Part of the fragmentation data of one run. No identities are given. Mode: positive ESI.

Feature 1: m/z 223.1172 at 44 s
118.063 4
119.073 10
120.080 5
158.097 16
176.108 100
177.111 15

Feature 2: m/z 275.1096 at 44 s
81.058 7
112.075 6
114.039 19
114.086 11
116.071 33
118.075 8
127.047 7
132.048 39
132.099 7
136.074 17
142.126 8
154.082 9
157.136 14
166.125 10
167.116 7
175.149 9
185.119 13
185.154 11
190.973 10
197.012 7
198.925 7
202.081 8
203.935 8
211.051 12
220.048 9
223.084 7
225.009 9
229.001 7
231.125 10
235.948 7
254.046 8
257.095 44
258.135 9
260.094 8
273.188 7
275.112 100

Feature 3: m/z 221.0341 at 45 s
118.065 5
119.072 5
130.064 5
158.098 17
176.107 100
177.109 7

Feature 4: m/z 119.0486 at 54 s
90.946 100

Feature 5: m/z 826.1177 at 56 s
130.087 4
138.052 3
159.093 4
181.046 4
188.071 15
203.055 8
205.096 30
207.099 3
289.939 3
295.026 4
331.949 5
346.961 3
351.919 4
373.001 3
383.110 3
391.965 3
436.040 3
443.885 5
456.352 4
460.016 5
478.932 4
482.140 3
495.996 4
514.591 4
526.134 4
540.995 6
551.024 4
552.043 4
561.151 4
621.530 4
622.032 100
623.024 8
644.016 18
729.081 3
744.806 3
823.234 4

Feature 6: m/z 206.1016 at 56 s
118.065 8
132.079 7
143.074 5
144.082 10
146.060 42
159.091 6
170.062 4
188.071 100
189.074 11
206.102 4

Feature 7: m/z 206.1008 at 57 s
118.064 7
132.082 3
144.081 8
146.060 29
159.091 8
170.063 4
188.071 100
189.076 9

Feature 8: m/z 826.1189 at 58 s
146.061 6
188.071 15
203.062 3
205.097 56
206.098 6
246.920 4
289.947 3
365.349 3
393.251 4
413.978 3
451.079 3
455.984 4
456.938 4
498.048 3
540.009 3
558.016 4
573.010 3
602.329 3
622.027 100
622.970 3
623.034 19
624.031 7
644.016 24

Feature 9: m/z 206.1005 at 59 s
118.065 13
132.081 5
143.073 3
144.080 12
146.060 38
147.064 4
159.093 9
170.060 5
188.071 100
189.075 14

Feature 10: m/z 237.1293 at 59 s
79.009 6
88.986 7
119.072 22
120.078 16
129.100 6
145.098 5
151.109 7
166.085 23
167.975 9
169.934 5
172.109 12
176.126 6
190.124 100
190.940 7
191.119 12
193.070 6
195.023 5
209.954 5
211.027 7
212.252 13
213.960 9
220.125 7
231.014 8

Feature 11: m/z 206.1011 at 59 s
118.065 8
132.082 5
143.073 4
144.081 7
146.060 25
159.092 6
170.060 3
188.071 100
189.073 14

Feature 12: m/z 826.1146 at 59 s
130.065 3
146.062 9
159.097 3
170.062 4
188.069 22
189.079 7
203.056 4
205.100 23
207.008 4
227.933 4
291.918 3
327.058 3
372.965 4
382.064 3
393.973 3
416.936 4
442.991 3
463.045 4
475.984 4
477.981 6
539.916 3
540.004 8
556.522 4
568.532 5
583.876 4
622.027 100
623.033 18
623.978 3
624.036 4
643.266 3
644.011 9
644.795 4
656.086 3
681.222 3

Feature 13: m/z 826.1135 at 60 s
146.061 8
170.068 3
182.972 4
186.076 4
188.071 32
205.098 15
206.108 4
234.993 4
243.935 6
244.924 4
269.946 4
290.923 4
291.940 4
309.932 3
351.962 3
352.020 3
393.966 5
416.941 4
470.976 4
478.008 3
534.744 4
545.005 4
553.336 4
557.993 4
559.035 4
563.052 4
576.015 3
602.975 4
621.918 3
622.028 100
622.946 4
623.035 12
624.048 4
644.006 8
649.035 3
650.063 4

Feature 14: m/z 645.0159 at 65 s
138.052 24
140.069 28
149.060 38
216.032 34
233.030 20
256.084 20
258.988 33
278.990 37
290.909 45
300.021 26
337.122 26
348.963 18
355.925 49
357.213 20
366.137 23
368.894 26
400.827 29
411.999 18
413.191 28
417.035 22
429.022 22
455.498 32
491.391 20
493.178 18
505.236 20
512.854 22
526.553 21
529.014 18
534.916 24
584.900 20
626.249 24
641.499 39
642.269 18
645.012 100

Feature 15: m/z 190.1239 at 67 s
84.960 8
119.003 7
120.080 6
128.990 8
129.056 9
130.063 7
136.983 6
144.074 6
146.030 12
146.061 14
149.081 8
155.969 6
162.008 5
178.991 9
180.022 10
187.998 6
188.065 7
190.123 100

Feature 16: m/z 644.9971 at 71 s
192.896 70
209.037 64
228.998 55
270.180 61
285.026 64
322.316 88
353.967 55
370.223 61
378.878 100
388.820 61
427.799 61
434.963 48
445.015 58
450.981 58
452.035 61
459.890 58
462.654 76
481.226 61
486.456 52
490.945 55
499.987 48
510.026 48
510.473 97
543.180 76
579.064 55
622.752 55
623.020 48
641.511 100
642.297 55

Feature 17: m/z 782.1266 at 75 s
117.068 6
144.080 100
145.088 7
161.084 16
161.110 78
187.084 8
248.918 7
258.934 6
313.004 6
325.926 7
378.436 8
384.012 8
395.968 8
422.002 9
427.910 8
429.426 6
433.966 8
443.494 6
445.974 6
452.808 7
452.973 8
507.799 8
534.147 6
541.914 7
545.478 11
550.296 7
554.992 7
579.918 6
619.643 8
622.037 54
633.070 7
643.989 7
656.913 9
687.972 6
702.425 13
705.995 7

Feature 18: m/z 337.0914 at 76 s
112.991 40
149.072 88
150.064 53
162.103 58
164.066 44
164.098 42
192.099 47
196.081 47
203.991 51
205.168 100
244.066 56
251.055 49
254.975 49
273.077 42
283.059 42
290.167 51
328.933 77
332.218 42
335.266 37

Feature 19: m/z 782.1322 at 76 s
115.074 5
132.080 4
144.080 50
145.081 18
157.079 4
158.012 5
161.108 100
162.122 7
169.047 4
269.949 5
272.978 7
288.932 6
289.941 7
374.395 5
392.914 4
394.992 4
405.434 5
411.468 6
421.024 4
468.090 7
469.103 4
470.506 6
539.995 4
562.692 6
564.656 4
583.175 6
600.536 6
617.639 4
622.024 32
623.029 6
628.366 4
633.569 5
644.031 5
646.017 6
679.145 5
701.985 6

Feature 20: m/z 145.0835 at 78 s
84.959 26
91.053 22
99.043 24
116.000 22
116.050 27
116.978 21
116.995 27
119.018 39
121.029 38
121.045 38
122.018 100
133.981 27
142.989 27
143.073 81
145.085 87

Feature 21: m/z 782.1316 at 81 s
82.052 5
117.059 6
143.020 7
144.081 100
145.086 16
161.108 97
185.026 5
219.988 6
256.963 4
289.945 4
337.948 6
351.957 8
359.114 4
368.914 4
384.382 7
392.081 4
405.805 6
467.982 4
478.992 5
529.257 4
545.149 6
546.089 5
546.823 4
566.886 5
574.204 4
596.604 5
599.961 4
613.966 5
621.916 5
622.031 25
623.020 24
624.033 4
644.178 4
659.975 5
703.047 5
710.451 8

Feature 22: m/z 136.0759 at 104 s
133.027 6
136.074 100

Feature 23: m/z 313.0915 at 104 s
123.054 7
130.045 8
140.016 11
141.019 14
149.059 100
153.082 6
162.008 9
167.033 7
180.046 6
192.030 8
194.030 10
205.014 9
207.993 7
208.041 52
209.056 11
210.044 7
222.119 7
229.062 7
239.184 11
242.180 7
244.859 5
249.068 6
255.037 6
268.207 9
269.187 6
271.089 22
273.077 13
285.042 5
294.933 8
296.165 8
301.035 7

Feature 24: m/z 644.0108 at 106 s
138.049 4
139.086 4
180.976 5
194.080 5
217.126 7
225.962 4
243.936 4
247.937 5
254.922 6
282.040 5
294.032 5
312.989 4
320.042 4
321.045 5
329.962 7
360.957 4
382.241 4
384.829 7
407.898 4
456.151 7
465.987 5
466.920 6
474.189 4
500.789 5
531.062 4
558.452 5
597.146 6
598.995 5
602.025 13
604.022 5
638.976 4
640.323 4
640.908 6
641.003 10
642.342 5
644.011 100

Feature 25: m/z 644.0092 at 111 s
75.043 8
130.069 6
168.067 5
204.087 5
232.899 5
277.999 12
284.871 6
313.206 7
318.964 6
326.817 5
346.083 6
348.929 7
358.084 5
377.317 5
421.003 7
462.365 7
463.160 10
463.968 5
473.053 5
498.984 11
505.999 5
507.016 10
508.590 10
513.032 6
522.003 6
533.373 7
548.255 6
553.718 6
564.395 9
597.476 9
602.003 8
629.223 6
641.503 5
641.757 7
642.019 9
644.009 100

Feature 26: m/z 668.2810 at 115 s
80.946 8
126.056 11
138.056 26
168.066 13
175.006 10
177.047 14
188.073 13
203.106 10
204.083 24
221.108 9
230.839 9
238.005 12
243.073 11
285.088 17
290.081 9
305.363 11
319.138 28
341.063 12
351.977 13
359.032 10
368.156 9
370.122 11
382.951 10
396.022 11
455.981 17
475.036 10
523.217 10
540.018 12
558.004 9
560.320 9
621.971 10
622.025 100
623.023 18
656.746 11
664.545 10
668.282 13

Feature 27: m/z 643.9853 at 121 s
133.045 43
204.084 50
205.094 52
245.062 52
250.059 81
271.094 76
301.020 62
309.955 43
311.188 50
335.005 83
349.187 55
373.188 43
394.487 57
401.000 55
405.453 100
419.082 67
453.423 59
455.987 55
459.902 50
465.016 50
475.005 62
478.220 45
500.864 74
519.977 50
520.117 48
522.993 55
526.763 69
539.972 45
544.960 57
550.747 52
552.744 69
561.123 81
565.862 57
583.893 62
622.036 52
641.497 55

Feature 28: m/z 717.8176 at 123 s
96.042 9
100.110 13
126.056 19
130.064 9
136.073 6
138.056 100
150.056 6
168.066 57
183.119 6
186.081 18
204.087 55
205.086 7
209.091 7
215.117 6
233.133 6
328.161 7
361.142 7
366.141 56
367.105 8
367.144 25
368.038 7
426.237 21
427.210 6
461.245 8
461.287 6
515.590 7
541.493 8
579.751 8
589.323 11
611.140 6
622.033 19
637.796 8
686.861 7
704.361 38
705.363 8
717.811 8

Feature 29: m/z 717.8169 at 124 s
122.058 5
126.058 16
138.053 38
144.067 9
168.067 54
186.077 19
204.086 97
205.092 6
227.113 8
240.982 5
261.094 5
261.125 17
311.952 5
324.155 6
333.101 5
361.185 7
366.078 7
366.137 100
366.208 6
367.149 9
372.153 6
409.986 5
478.913 6
479.277 7
483.294 9
484.109 8
498.515 5
514.733 5
539.491 6
556.761 7
589.302 13
590.272 6
623.042 5
637.297 9
704.357 20
706.371 6

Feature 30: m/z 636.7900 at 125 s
84.046 9
126.056 44
138.055 23
168.060 10
177.057 5
186.079 11
188.079 5
204.086 100
205.086 10
211.084 5
213.126 5
214.955 5
224.062 6
227.909 5
230.113 6
261.128 10
272.980 6
273.028 6
279.190 7
280.161 5
319.149 9
323.095 5
328.347 5
362.005 5
377.107 6
399.440 6
426.241 5
433.232 6
436.276 5
443.265 5
501.033 5
532.289 7
543.010 6
559.222 5
572.288 6
634.360 7

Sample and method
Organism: Homo sapiens
Mass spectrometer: impact
Clinical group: healthy
Method: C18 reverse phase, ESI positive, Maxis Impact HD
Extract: ethanol-water (9:1)
Material: feces
Time: day 2
Data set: Malawi Legume Study
Tags: Stool, metabolomics
